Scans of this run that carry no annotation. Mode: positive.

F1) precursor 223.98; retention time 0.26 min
59.0389=5%, 89.0602=7%, 110.9931=6%, 149.0239=100%, 150.0276=8%, 177.0552=34%, 223.9778=9%

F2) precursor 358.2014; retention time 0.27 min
135.0807=4%, 161.0966=15%, 191.1073=100%, 192.1115=8%, 358.2024=38%

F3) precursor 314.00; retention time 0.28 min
91.0551=100%, 92.0584=13%, 149.0238=54%, 150.0276=7%, 205.0864=4%, 272.9705=48%

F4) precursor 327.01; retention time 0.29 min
98.9850=100%, 174.9928=56%, 251.0009=21%, 327.0085=3%

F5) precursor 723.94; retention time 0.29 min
446.9474=3%, 464.9586=53%, 465.9525=9%, 473.9591=100%, 474.9543=3%, 696.9285=19%

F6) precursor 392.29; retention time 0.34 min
57.0710=11%, 71.0865=24%, 72.0898=2%, 113.1332=3%, 141.1139=5%, 142.1180=4%, 149.0238=100%, 150.0271=18%, 167.0344=29%, 168.0380=6%, 279.1600=4%

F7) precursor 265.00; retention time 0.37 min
196.9669=2%, 223.9773=59%, 237.9928=2%, 241.9880=100%, 251.9820=2%, 256.0037=34%

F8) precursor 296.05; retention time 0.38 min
59.0503=7%, 88.0766=18%, 101.0604=4%, 184.0198=100%, 212.8795=5%, 240.0822=64%, 250.9879=56%, 269.0361=31%, 276.6986=4%

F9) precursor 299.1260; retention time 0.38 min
57.0710=2%, 89.0605=3%, 130.9390=30%, 153.0141=8%, 187.0016=100%, 243.0648=17%, 283.1761=7%

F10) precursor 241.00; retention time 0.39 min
213.9931=100%, 223.9773=47%, 232.0038=59%

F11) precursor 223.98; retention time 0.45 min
58.9829=6%, 73.0290=7%, 149.0240=100%, 150.0276=10%, 177.0553=42%, 210.0790=6%, 223.9779=9%

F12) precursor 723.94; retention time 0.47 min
241.9889=2%, 446.9477=3%, 464.9586=63%, 465.9518=7%, 473.9590=100%, 474.9558=2%, 687.9191=3%, 696.9271=25%

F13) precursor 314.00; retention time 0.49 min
91.0551=100%, 92.0584=10%, 149.0239=56%, 150.0271=8%, 205.0868=5%, 272.9705=45%

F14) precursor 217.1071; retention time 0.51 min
79.0556=1%, 89.0606=9%, 101.0605=3%, 111.0447=19%, 112.8652=2%, 129.0551=9%, 130.0322=2%, 147.0664=2%, 155.0709=36%, 173.0814=54%, 174.0845=2%, 199.0967=4%, 217.1068=100%

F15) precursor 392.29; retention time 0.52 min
57.0710=11%, 71.0866=21%, 72.0899=3%, 113.1331=3%, 141.1138=6%, 142.1192=3%, 149.0239=100%, 150.0274=16%, 167.0346=29%, 168.0378=5%, 279.1595=4%

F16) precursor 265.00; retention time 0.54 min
223.9776=61%, 237.9923=3%, 241.9883=100%, 256.0040=37%

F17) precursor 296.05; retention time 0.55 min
59.0502=5%, 80.9611=4%, 87.0451=6%, 88.0768=16%, 127.8848=4%, 184.0200=100%, 234.7813=4%, 240.0830=48%, 250.9888=26%, 269.0357=17%

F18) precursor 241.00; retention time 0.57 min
209.0608=3%, 213.9932=100%, 223.9775=55%, 232.0039=65%

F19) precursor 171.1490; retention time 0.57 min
72.0454=21%, 83.0865=5%, 89.0718=45%, 90.0751=1%, 101.0603=1%, 171.1498=100%

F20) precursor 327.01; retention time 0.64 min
98.9850=100%, 174.9928=53%, 251.0009=23%, 327.0097=3%

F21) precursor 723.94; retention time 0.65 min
223.9778=2%, 446.9502=3%, 464.9590=60%, 465.9557=8%, 473.9594=100%, 696.9293=19%

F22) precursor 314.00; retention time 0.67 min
91.0552=100%, 92.0584=11%, 149.0239=53%, 150.0271=5%, 205.0871=4%, 272.9706=43%

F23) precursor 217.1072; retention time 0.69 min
58.0305=1%, 69.9593=1%, 69.9642=1%, 74.0974=1%, 89.0605=7%, 101.0607=3%, 111.0447=19%, 129.0551=7%, 130.0325=6%, 147.0652=2%, 155.0708=35%, 173.0813=48%, 174.0855=2%, 186.2329=2%, 199.0971=7%, 217.1067=100%

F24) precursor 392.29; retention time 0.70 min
57.0711=11%, 71.0865=21%, 72.0899=2%, 113.1331=3%, 141.1140=6%, 142.1184=3%, 149.0239=100%, 150.0273=19%, 167.0345=27%, 168.0377=5%, 279.1594=4%

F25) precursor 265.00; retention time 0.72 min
196.9664=2%, 223.9776=58%, 237.9937=2%, 241.9882=100%, 256.0038=33%

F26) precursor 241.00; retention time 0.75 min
209.0604=8%, 213.9931=100%, 223.9774=47%, 232.0039=67%

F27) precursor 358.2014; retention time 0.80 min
135.0810=4%, 161.0966=12%, 191.1073=100%, 192.1110=6%, 358.2020=40%

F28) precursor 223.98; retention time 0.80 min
137.0265=6%, 149.0241=100%, 150.0273=8%, 160.0395=7%, 177.0553=45%, 196.9681=9%, 223.9772=10%

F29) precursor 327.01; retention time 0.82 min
98.9849=100%, 174.9927=53%, 251.0008=22%, 327.0095=3%

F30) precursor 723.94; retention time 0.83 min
223.9766=3%, 241.9886=3%, 446.9495=2%, 464.8962=3%, 464.9586=69%, 465.9517=8%, 473.9591=100%, 687.9236=3%, 696.9251=18%

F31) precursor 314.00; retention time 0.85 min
91.0551=100%, 92.0584=11%, 149.0239=59%, 150.0276=8%, 205.0865=4%, 272.9706=49%

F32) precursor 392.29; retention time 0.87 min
57.0710=10%, 71.0865=22%, 72.0898=3%, 113.1332=4%, 141.1141=5%, 142.1182=3%, 149.0238=100%, 150.0273=18%, 167.0345=30%, 168.0376=6%, 279.1590=3%

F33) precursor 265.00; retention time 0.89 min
196.9663=2%, 223.9775=61%, 237.9922=2%, 241.9881=100%, 256.0038=35%

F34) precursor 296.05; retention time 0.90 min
59.0503=7%, 87.0453=4%, 88.0766=20%, 184.0198=100%, 195.1869=5%, 240.0822=61%, 250.9880=19%, 269.0343=7%

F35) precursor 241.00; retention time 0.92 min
209.0606=9%, 213.9932=100%, 223.9773=57%, 232.0038=70%

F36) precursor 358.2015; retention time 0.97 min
135.0812=4%, 161.0965=15%, 191.1073=100%, 192.1107=6%, 358.2022=39%

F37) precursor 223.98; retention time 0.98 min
105.0345=7%, 130.0120=5%, 142.9621=6%, 149.0239=100%, 177.0552=46%, 196.9668=8%, 223.9765=9%

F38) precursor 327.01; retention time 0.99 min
98.9850=100%, 174.9929=58%, 251.0007=20%, 327.0106=2%

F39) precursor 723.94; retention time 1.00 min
446.9456=3%, 464.8963=3%, 464.9588=57%, 465.9529=4%, 473.9596=100%, 696.9266=27%

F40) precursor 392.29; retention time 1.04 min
57.0710=11%, 71.0866=23%, 72.0898=2%, 113.1331=3%, 141.1142=5%, 142.1176=2%, 149.0239=100%, 150.0273=17%, 167.0345=30%, 168.0379=6%, 279.1598=6%

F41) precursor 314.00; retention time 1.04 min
91.0551=100%, 92.0585=13%, 149.0239=54%, 150.0274=8%, 205.0870=5%, 272.9706=46%

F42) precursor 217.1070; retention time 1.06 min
89.0606=6%, 101.0607=2%, 111.0449=21%, 129.0549=8%, 130.0325=2%, 153.1259=1%, 155.0706=38%, 173.0816=54%, 174.0852=2%, 199.0973=10%, 217.1068=100%

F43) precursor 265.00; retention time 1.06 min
223.9776=55%, 241.9883=100%, 256.0040=33%

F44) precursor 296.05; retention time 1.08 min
53.0458=3%, 55.9184=4%, 71.9125=5%, 75.9950=4%, 88.0765=20%, 101.0605=5%, 132.9370=4%, 151.9676=5%, 165.9961=4%, 177.8457=5%, 184.0200=100%, 240.0831=69%, 250.9886=10%, 255.1761=5%

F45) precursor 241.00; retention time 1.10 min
196.9669=5%, 209.0609=7%, 213.9932=100%, 223.9776=56%, 232.0039=63%

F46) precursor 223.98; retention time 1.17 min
59.0500=5%, 60.9412=7%, 133.8572=6%, 149.0239=100%, 150.0268=10%, 177.0554=60%, 218.1711=7%, 223.9779=9%

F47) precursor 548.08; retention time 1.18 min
107.0498=16%, 149.0602=19%, 167.0708=8%, 346.9745=12%, 419.3532=14%, 424.9518=14%, 438.9680=12%, 452.9832=20%, 456.9783=12%, 470.9944=52%, 471.9946=8%, 475.4161=18%, 485.0100=100%, 486.0101=15%, 499.0257=53%, 500.0265=9%, 503.0204=17%, 517.0364=22%

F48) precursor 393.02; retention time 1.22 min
57.0710=14%, 71.0866=26%, 72.0899=7%, 149.0239=100%, 150.0273=53%, 151.0288=7%, 167.0345=30%, 168.0379=16%, 280.1632=5%, 316.9642=7%, 346.9745=19%, 348.9908=5%, 363.0062=11%, 364.9855=10%, 379.0011=38%, 380.0017=6%, 381.0171=10%, 393.0169=29%

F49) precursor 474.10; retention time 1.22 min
223.9776=4%, 241.9878=6%, 250.9885=4%, 346.9743=4%, 379.0009=20%, 393.0168=23%, 394.0181=3%, 397.0117=7%, 411.0274=46%, 412.0288=6%, 425.0422=4%, 446.9476=6%, 455.9582=3%, 464.9587=100%, 465.9548=18%

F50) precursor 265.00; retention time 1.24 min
59.0503=4%, 196.9667=2%, 223.9776=50%, 237.9935=3%, 241.9883=100%, 256.0040=36%

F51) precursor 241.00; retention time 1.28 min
81.0707=3%, 95.0862=3%, 109.1018=3%, 121.1018=3%, 139.1122=3%, 209.0602=6%, 213.9932=100%, 217.0207=3%, 223.1704=5%, 223.9775=50%, 232.0039=72%

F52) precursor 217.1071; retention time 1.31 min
83.0501=3%, 89.0606=11%, 101.0606=6%, 111.0447=28%, 129.0551=10%, 130.0324=2%, 147.0656=2%, 155.0707=49%, 156.0739=2%, 173.0814=79%, 174.0845=4%, 199.0970=11%, 217.1072=100%

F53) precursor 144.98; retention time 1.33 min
62.9301=10%, 103.9562=6%, 121.9668=100%, 144.9826=5%

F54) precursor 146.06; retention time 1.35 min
62.9301=6%, 64.9283=5%, 103.9562=3%, 105.9545=5%, 118.0658=2%, 121.9667=44%, 122.9699=3%, 123.9649=55%, 128.0499=5%, 146.0605=100%

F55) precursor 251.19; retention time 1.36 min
59.0502=32%, 98.9849=3%, 117.0916=13%, 223.9775=52%, 241.9881=100%

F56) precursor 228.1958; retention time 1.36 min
55.0553=15%, 67.0553=14%, 69.0709=18%, 81.0708=33%, 83.0864=57%, 95.0864=75%, 97.0655=16%, 97.1019=33%, 109.1018=68%, 111.0811=21%, 119.0860=15%, 133.1019=20%, 147.1171=15%, 151.1484=24%, 175.1486=100%, 193.1592=71%, 211.1697=27%, 228.1979=45%

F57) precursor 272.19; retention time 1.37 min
195.1385=47%, 196.1416=4%, 255.1597=100%, 256.1635=10%, 272.1885=2%

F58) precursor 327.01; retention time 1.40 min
98.9850=100%, 174.9927=54%, 251.0007=21%, 327.0085=3%

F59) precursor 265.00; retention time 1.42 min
196.9662=2%, 223.9775=45%, 237.9931=2%, 241.9881=100%, 256.0038=33%

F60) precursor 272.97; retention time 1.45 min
53.9202=2%, 119.1422=2%, 171.1030=2%, 195.1380=21%, 199.0975=3%, 254.2128=15%, 255.1597=48%, 255.2134=2%, 256.1642=11%, 272.9707=100%

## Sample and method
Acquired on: Q Exactive
Preparation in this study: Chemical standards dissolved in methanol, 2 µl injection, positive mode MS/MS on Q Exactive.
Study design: A spectral library of chemical standards of compounds identified in root exudates of Avena barbata.
Method: positive mode MS/MS, Q Exactive, 2 µl injection
Extract: methanol
Material: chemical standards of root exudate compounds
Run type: standard
Title: Library of exudate compounds
